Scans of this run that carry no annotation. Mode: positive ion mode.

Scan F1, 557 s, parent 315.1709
315.171 = 999, 170.085 = 954, 154.108 = 517, 171.089 = 78, 114.961 = 50,
153.102 = 44, 186.165 = 43, 155.112 = 39, 181.086 = 26, 115.967 = 21,
116.974 = 16, 283.114 = 14

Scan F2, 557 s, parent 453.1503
448.145 = 999, 425.130 = 552, 248.086 = 389, 234.070 = 360, 235.078 = 359,
430.136 = 279, 355.066 = 176, 341.050 = 171, 313.018 = 158, 220.054 = 145,
290.133 = 135, 221.062 = 135, 327.036 = 131, 233.026 = 125, 369.081 = 116,
249.094 = 109, 315.036 = 107, 301.019 = 104, 453.152 = 96, 289.088 = 95,
443.144 = 90, 288.984 = 72, 289.124 = 67, 232.076 = 64, 350.177 = 60,
262.102 = 59, 329.052 = 58, 193.032 = 57, 247.079 = 55, 412.130 = 52,
233.083 = 52, 303.000 = 49, 303.105 = 48, 424.133 = 47, 246.092 = 44,
209.027 = 44

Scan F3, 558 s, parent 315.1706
315.171 = 999, 170.086 = 729, 154.108 = 379, 171.089 = 54, 114.961 = 36,
186.165 = 36, 153.102 = 35, 155.112 = 27, 181.087 = 21, 115.967 = 12,
283.114 = 11, 116.974 = 10

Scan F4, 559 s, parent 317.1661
317.168 = 999, 172.081 = 529, 154.108 = 330, 170.085 = 128, 171.089 = 49,
153.102 = 34, 186.165 = 32, 155.112 = 31, 156.114 = 28, 116.957 = 27,
183.081 = 15, 285.111 = 13, 117.963 = 8, 118.969 = 7, 114.961 = 5

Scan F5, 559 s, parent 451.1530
423.133 = 999, 446.150 = 556, 232.075 = 355, 428.139 = 294, 218.060 = 185,
311.024 = 175, 219.068 = 166, 405.122 = 154, 246.091 = 147, 233.083 = 136,
288.138 = 110, 299.024 = 110, 367.087 = 108, 422.136 = 105, 385.097 = 89,
441.144 = 87, 451.155 = 75, 313.040 = 75, 325.039 = 63, 287.130 = 56,
339.056 = 56, 259.099 = 54, 231.068 = 47, 410.124 = 45, 247.099 = 43,
260.108 = 37, 245.083 = 32, 353.072 = 31, 315.018 = 30, 327.055 = 29,
235.063 = 29, 369.100 = 28, 387.108 = 25, 205.052 = 24, 286.987 = 24,
193.016 = 24

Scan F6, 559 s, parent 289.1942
156.138 = 999, 171.014 = 828, 100.075 = 442, 239.113 = 245, 155.019 = 198,
219.855 = 117, 283.182 = 113, 231.087 = 103, 159.882 = 101, 137.115 = 99,
81.057 = 97, 190.051 = 95, 248.125 = 94, 196.931 = 94, 62.943 = 89,
64.912 = 86

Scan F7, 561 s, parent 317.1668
317.168 = 999, 172.081 = 551, 154.108 = 342, 170.085 = 134, 171.089 = 42,
116.956 = 33, 186.163 = 31, 156.113 = 31, 153.102 = 30, 155.111 = 26,
217.106 = 23, 159.064 = 23, 183.082 = 14, 285.110 = 14, 125.878 = 14,
287.219 = 14

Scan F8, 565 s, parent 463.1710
435.149 = 999, 458.165 = 766, 440.154 = 742, 421.134 = 291, 397.112 = 235,
417.139 = 222, 383.096 = 102, 422.141 = 100, 463.166 = 93, 403.120 = 82,
408.130 = 60, 242.130 = 45, 365.087 = 42, 336.324 = 41, 146.945 = 41,
265.847 = 40, 104.047 = 39, 118.940 = 36, 180.018 = 34

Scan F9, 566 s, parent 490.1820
444.127 = 999, 312.946 = 435, 467.142 = 150, 280.958 = 137, 365.088 = 116,
379.065 = 85, 408.104 = 75, 478.761 = 75, 362.046 = 74, 271.081 = 53,
124.892 = 51, 203.817 = 49, 337.053 = 48, 162.867 = 47, 267.950 = 46,
366.073 = 45, 330.952 = 45, 56.995 = 44, 74.071 = 42, 108.117 = 41

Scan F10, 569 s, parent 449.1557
421.134 = 999, 403.123 = 351, 426.139 = 143, 383.097 = 141, 444.150 = 97,
385.111 = 40, 367.099 = 38, 401.107 = 29, 408.126 = 23, 379.089 = 17,
381.082 = 16, 439.144 = 15, 365.082 = 11

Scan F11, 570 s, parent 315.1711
315.171 = 999, 170.086 = 671, 154.108 = 347, 186.165 = 29, 114.961 = 28,
153.102 = 28, 181.087 = 19, 283.114 = 19, 115.967 = 11, 116.974 = 10,
216.157 = 10, 251.058 = 9, 187.112 = 7

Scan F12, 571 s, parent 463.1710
435.149 = 999, 440.154 = 880, 458.165 = 856, 417.138 = 225, 397.112 = 131,
422.143 = 118, 463.167 = 115, 327.034 = 48, 313.018 = 47, 379.103 = 40,
403.191 = 35, 433.200 = 30, 383.097 = 30, 299.002 = 29, 373.181 = 26,
341.048 = 23, 317.014 = 21, 69.045 = 20, 415.125 = 20, 209.025 = 19,
145.100 = 19, 453.157 = 17, 345.043 = 15, 369.079 = 15, 440.203 = 14,
420.131 = 14, 343.353 = 13, 391.410 = 12, 395.096 = 12, 399.127 = 12,
201.158 = 12, 313.160 = 12, 343.171 = 12, 270.970 = 11, 381.117 = 11,
61.940 = 11

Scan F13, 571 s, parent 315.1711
315.171 = 999, 170.085 = 650, 154.108 = 347, 153.102 = 40, 186.165 = 30,
114.961 = 28, 181.086 = 19, 283.114 = 15, 115.967 = 12, 216.156 = 10,
116.974 = 7

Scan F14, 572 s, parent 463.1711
435.149 = 999, 458.165 = 854, 440.155 = 852, 417.139 = 235, 397.112 = 170,
463.168 = 125, 422.143 = 115, 379.103 = 37, 399.127 = 37, 313.019 = 35,
327.035 = 34, 341.049 = 33, 383.095 = 30, 299.004 = 29, 395.094 = 26,
453.157 = 23, 433.205 = 19, 381.123 = 18, 373.180 = 18, 209.026 = 17,
331.029 = 15, 377.078 = 15, 288.981 = 14, 403.192 = 14, 434.152 = 14,
393.103 = 13, 317.013 = 13, 369.080 = 12, 227.249 = 12

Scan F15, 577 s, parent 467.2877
462.162 = 999, 439.148 = 303, 262.100 = 270, 444.148 = 259, 364.193 = 221,
263.109 = 220, 327.034 = 172, 249.091 = 149, 276.118 = 144, 341.049 = 136,
313.020 = 130, 304.146 = 123, 457.156 = 119, 248.086 = 118, 181.081 = 89,
449.233 = 81, 315.033 = 80, 303.141 = 79, 247.042 = 78, 221.063 = 74,
438.154 = 74, 220.225 = 74, 342.060 = 73, 380.693 = 72, 321.917 = 71,
383.097 = 71, 332.930 = 70, 369.081 = 69, 286.152 = 69, 261.094 = 69,
97.079 = 68, 328.042 = 67, 193.849 = 67, 72.974 = 67, 318.705 = 67,
418.426 = 65

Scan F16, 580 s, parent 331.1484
331.147 = 999, 170.085 = 845, 202.142 = 511, 164.001 = 290, 186.165 = 195,
179.053 = 173, 154.108 = 117, 114.961 = 88, 145.991 = 79, 181.087 = 70,
234.114 = 45, 115.967 = 37, 270.251 = 36, 88.075 = 32, 161.067 = 17,
269.246 = 16, 153.136 = 15, 251.727 = 15, 51.948 = 15, 72.953 = 14,
60.050 = 13, 58.905 = 13

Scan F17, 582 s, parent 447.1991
419.177 = 999, 437.187 = 686, 417.209 = 462, 327.177 = 387, 387.198 = 366,
357.186 = 187, 442.193 = 139, 245.062 = 88, 401.169 = 74, 365.152 = 65,
215.053 = 63, 275.074 = 54, 185.154 = 46, 67.942 = 31, 126.023 = 26,
297.168 = 26, 292.946 = 23, 82.886 = 21, 185.028 = 21, 422.138 = 20,
69.962 = 20, 69.027 = 20, 114.976 = 20, 60.987 = 18

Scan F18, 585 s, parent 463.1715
435.150 = 999, 440.155 = 526, 458.166 = 447, 417.139 = 204, 397.113 = 101,
436.152 = 98, 463.170 = 80, 422.143 = 62, 441.158 = 59, 459.168 = 52,
418.142 = 24, 399.126 = 22, 379.103 = 22, 453.162 = 21, 381.116 = 21,
415.125 = 19, 395.099 = 17, 434.152 = 15, 297.131 = 12, 398.115 = 11,
420.128 = 11, 145.101 = 10

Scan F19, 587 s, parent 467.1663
439.146 = 999, 462.161 = 789, 248.086 = 731, 234.071 = 528, 327.036 = 345,
235.079 = 299, 355.065 = 260, 383.098 = 253, 315.036 = 245, 304.149 = 243,
262.102 = 241, 329.051 = 183, 444.152 = 176, 249.094 = 170, 288.984 = 167,
341.050 = 163, 457.154 = 151, 303.139 = 143, 313.018 = 132, 303.000 = 118,
233.026 = 111, 369.082 = 110, 246.092 = 108, 449.231 = 95, 275.110 = 92,
220.055 = 86, 232.076 = 82, 331.030 = 81, 251.074 = 75, 263.110 = 73,
373.077 = 73, 438.148 = 71, 467.164 = 66, 301.020 = 64, 401.108 = 58,
247.078 = 57

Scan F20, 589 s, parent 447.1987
327.177 = 999, 417.209 = 692, 387.198 = 685, 357.186 = 264, 359.292 = 246,
429.297 = 180, 245.062 = 170, 385.308 = 150, 215.053 = 134, 419.178 = 102,
275.074 = 95, 185.043 = 51, 437.184 = 51, 402.161 = 46, 142.931 = 45,
185.154 = 45, 124.031 = 43, 169.899 = 42, 251.890 = 42, 99.070 = 41,
302.369 = 40, 51.072 = 35

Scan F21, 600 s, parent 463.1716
435.149 = 999, 417.139 = 515, 397.112 = 157, 440.154 = 154, 399.127 = 97,
458.165 = 94, 381.116 = 58, 422.141 = 32, 420.128 = 27, 415.123 = 27,
379.087 = 21, 393.103 = 20, 369.083 = 19, 395.097 = 14, 453.155 = 13,
355.063 = 10

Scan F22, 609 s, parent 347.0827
347.084 = 999, 275.112 = 58, 62.088 = 29, 78.082 = 29, 141.151 = 28,
217.748 = 28, 145.844 = 27, 148.950 = 26, 60.909 = 22

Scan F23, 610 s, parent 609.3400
609.339 = 999

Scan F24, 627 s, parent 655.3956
69.044 = 999, 543.184 = 87, 599.249 = 76, 93.048 = 65, 530.350 = 53,
369.180 = 53, 75.965 = 47, 335.369 = 44, 443.972 = 44, 421.760 = 41,
605.989 = 41, 358.710 = 40, 61.946 = 38

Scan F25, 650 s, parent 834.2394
299.061 = 999, 239.095 = 884, 355.069 = 776, 167.055 = 633, 357.068 = 629,
359.028 = 460, 300.062 = 447, 356.070 = 444, 301.059 = 412, 361.026 = 318,
91.057 = 312, 225.043 = 297, 240.096 = 243, 241.092 = 228, 285.009 = 223,
149.045 = 198, 360.029 = 197, 373.081 = 178, 221.084 = 141, 303.019 = 131,
417.036 = 130, 375.078 = 129, 418.994 = 127, 344.975 = 117, 346.975 = 115,
415.036 = 106, 374.081 = 102, 345.974 = 88, 420.994 = 87, 169.052 = 85,
168.056 = 83, 268.978 = 79, 286.009 = 77, 416.037 = 76, 227.040 = 76,
227.025 = 72

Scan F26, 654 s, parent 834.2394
299.061 = 999, 239.094 = 866, 355.069 = 836, 167.055 = 650, 357.067 = 558,
301.059 = 464, 356.070 = 462, 359.027 = 462, 300.062 = 371, 225.043 = 324,
91.057 = 312, 361.025 = 290, 240.095 = 260, 360.028 = 241, 241.091 = 221,
285.009 = 189, 149.044 = 170, 221.084 = 165, 344.975 = 162, 373.079 = 160,
417.035 = 134, 303.019 = 120, 375.078 = 112, 415.036 = 107, 418.997 = 105,
374.081 = 100, 168.055 = 98, 346.973 = 97, 268.977 = 77, 226.042 = 77,
420.994 = 72, 169.051 = 72, 227.041 = 65, 416.034 = 65, 287.013 = 60,
419.996 = 59

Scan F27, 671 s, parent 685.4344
685.434 = 999, 670.410 = 8

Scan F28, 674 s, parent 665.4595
497.272 = 999, 496.268 = 762, 553.334 = 517, 552.331 = 230, 440.207 = 175,
441.208 = 167, 495.267 = 135, 609.391 = 74, 439.201 = 69, 505.350 = 36,
608.393 = 35, 409.213 = 25, 65.068 = 24, 120.950 = 24, 481.393 = 23,
512.463 = 23, 73.029 = 21, 126.946 = 20, 234.969 = 20, 591.716 = 19,
241.101 = 19, 61.032 = 18, 62.006 = 17

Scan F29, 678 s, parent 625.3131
171.014 = 999, 155.018 = 231, 569.271 = 192, 607.324 = 145, 433.218 = 93,
153.004 = 67, 391.306 = 62, 194.031 = 55, 407.300 = 48, 348.155 = 43,
75.057 = 42, 69.045 = 34, 561.691 = 33, 446.226 = 32, 59.000 = 31,
429.491 = 30, 612.643 = 30, 311.293 = 29, 174.988 = 28, 344.909 = 28,
342.162 = 28, 491.322 = 27, 369.009 = 27, 77.985 = 26, 362.358 = 26,
63.901 = 26, 342.762 = 26, 99.114 = 25, 344.807 = 25, 95.119 = 23

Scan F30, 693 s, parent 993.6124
993.611 = 999, 481.277 = 187, 535.324 = 172, 681.380 = 105, 313.236 = 101,
735.429 = 57, 536.329 = 55, 682.389 = 50, 482.277 = 43, 881.467 = 33,
201.112 = 27, 183.100 = 23, 401.211 = 18, 423.972 = 15, 844.704 = 14,
565.647 = 13, 731.665 = 13, 133.970 = 13, 113.871 = 12, 122.965 = 12,
132.067 = 12, 57.037 = 11, 347.140 = 11, 54.006 = 11

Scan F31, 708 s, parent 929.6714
929.670 = 999, 227.200 = 156, 125.873 = 24, 609.386 = 20, 910.150 = 20,
152.842 = 19, 239.997 = 19, 232.128 = 18, 83.911 = 17, 90.007 = 17,
914.654 = 17, 389.712 = 17, 197.821 = 16, 111.925 = 16, 181.814 = 16,
412.322 = 16, 73.933 = 15, 96.079 = 15

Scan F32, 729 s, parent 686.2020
361.026 = 999, 359.028 = 878, 360.029 = 496, 91.057 = 440, 239.095 = 440,
355.070 = 328, 167.055 = 316, 357.068 = 301, 299.062 = 295, 225.043 = 279,
241.092 = 153, 356.069 = 148, 301.060 = 139, 240.095 = 132, 223.064 = 131,
431.086 = 124, 285.010 = 101, 420.991 = 100, 149.045 = 97, 114.073 = 88,
300.062 = 85, 429.088 = 85, 226.043 = 78, 303.020 = 74, 375.078 = 74,
227.039 = 73, 221.084 = 63, 373.081 = 61, 227.024 = 59, 168.055 = 58,
343.020 = 57, 169.051 = 55, 418.995 = 50, 341.018 = 49, 287.013 = 44,
93.054 = 44

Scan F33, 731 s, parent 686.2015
361.026 = 999, 359.028 = 903, 360.029 = 490, 91.057 = 451, 239.095 = 450,
167.055 = 352, 225.043 = 315, 357.068 = 309, 355.070 = 283, 299.062 = 247,
356.071 = 160, 241.092 = 158, 301.058 = 153, 240.096 = 146, 431.087 = 124,
300.062 = 95, 285.009 = 92, 227.040 = 89, 149.045 = 87, 223.064 = 84,
420.992 = 78, 114.073 = 77, 221.084 = 77, 226.043 = 73, 227.021 = 62,
373.080 = 62, 303.020 = 61, 168.056 = 58, 341.015 = 54, 429.089 = 53,
287.011 = 52, 343.020 = 47, 375.078 = 45, 430.090 = 44, 169.052 = 44,
342.018 = 43

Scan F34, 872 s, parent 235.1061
235.106 = 999, 151.039 = 460, 111.053 = 179, 131.974 = 49, 229.927 = 39,
113.964 = 29, 224.927 = 27, 154.990 = 13, 207.054 = 13, 211.929 = 12,
207.032 = 11, 226.893 = 10, 212.009 = 9, 61.923 = 6, 184.930 = 6,
127.122 = 6, 106.081 = 6, 106.091 = 6, 89.050 = 6, 207.947 = 5,
170.937 = 5, 129.935 = 5, 58.943 = 5, 59.019 = 5, 79.095 = 5,
184.774 = 5

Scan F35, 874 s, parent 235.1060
235.106 = 999, 151.039 = 465, 111.053 = 164, 131.974 = 44, 229.927 = 42,
113.964 = 28, 224.927 = 21, 154.990 = 15, 226.894 = 11, 184.931 = 10,
207.055 = 10, 207.032 = 10, 211.942 = 9, 133.056 = 6, 195.079 = 6,
56.894 = 5, 178.056 = 5, 97.961 = 5, 139.905 = 5, 87.927 = 5

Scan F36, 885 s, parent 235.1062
235.106 = 999, 151.039 = 482, 111.053 = 176, 131.974 = 50, 229.927 = 34,
113.964 = 28, 224.928 = 28, 207.055 = 14, 154.991 = 12, 211.929 = 10,
193.123 = 9, 152.019 = 9, 210.924 = 6, 207.032 = 6, 227.142 = 6,
131.010 = 6, 75.049 = 6, 150.841 = 6, 171.889 = 5, 135.936 = 5,
212.914 = 5, 63.960 = 5, 173.131 = 5, 50.971 = 5

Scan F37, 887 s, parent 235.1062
235.106 = 999, 151.039 = 451, 111.053 = 177, 131.974 = 42, 229.927 = 37,
113.964 = 30, 224.928 = 21, 211.929 = 11, 154.990 = 10, 207.053 = 10,
184.930 = 9, 226.894 = 6, 200.204 = 6, 178.106 = 6, 182.912 = 6,
186.782 = 6

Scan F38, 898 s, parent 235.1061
235.106 = 999, 151.039 = 473, 111.053 = 181, 131.974 = 42, 229.927 = 37,
224.927 = 26, 113.963 = 24, 207.054 = 16, 154.990 = 12, 211.942 = 10,
226.894 = 10, 207.032 = 9, 184.931 = 9, 58.074 = 6, 65.999 = 6,
115.042 = 6, 109.005 = 6, 62.091 = 6, 221.069 = 6, 226.804 = 6,
53.071 = 5

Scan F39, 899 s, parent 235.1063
235.106 = 999, 151.039 = 482, 111.053 = 180, 131.974 = 44, 229.927 = 34,
113.963 = 25, 182.913 = 18, 207.031 = 17, 224.927 = 17, 207.053 = 11,
233.258 = 10, 168.059 = 9, 154.990 = 9, 177.959 = 7, 222.194 = 6,
109.912 = 6, 69.893 = 5, 83.038 = 5, 101.106 = 5, 121.085 = 5,
100.849 = 5, 51.061 = 5

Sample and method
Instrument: LTQ Orbitrap Elite
Run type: blank
Study: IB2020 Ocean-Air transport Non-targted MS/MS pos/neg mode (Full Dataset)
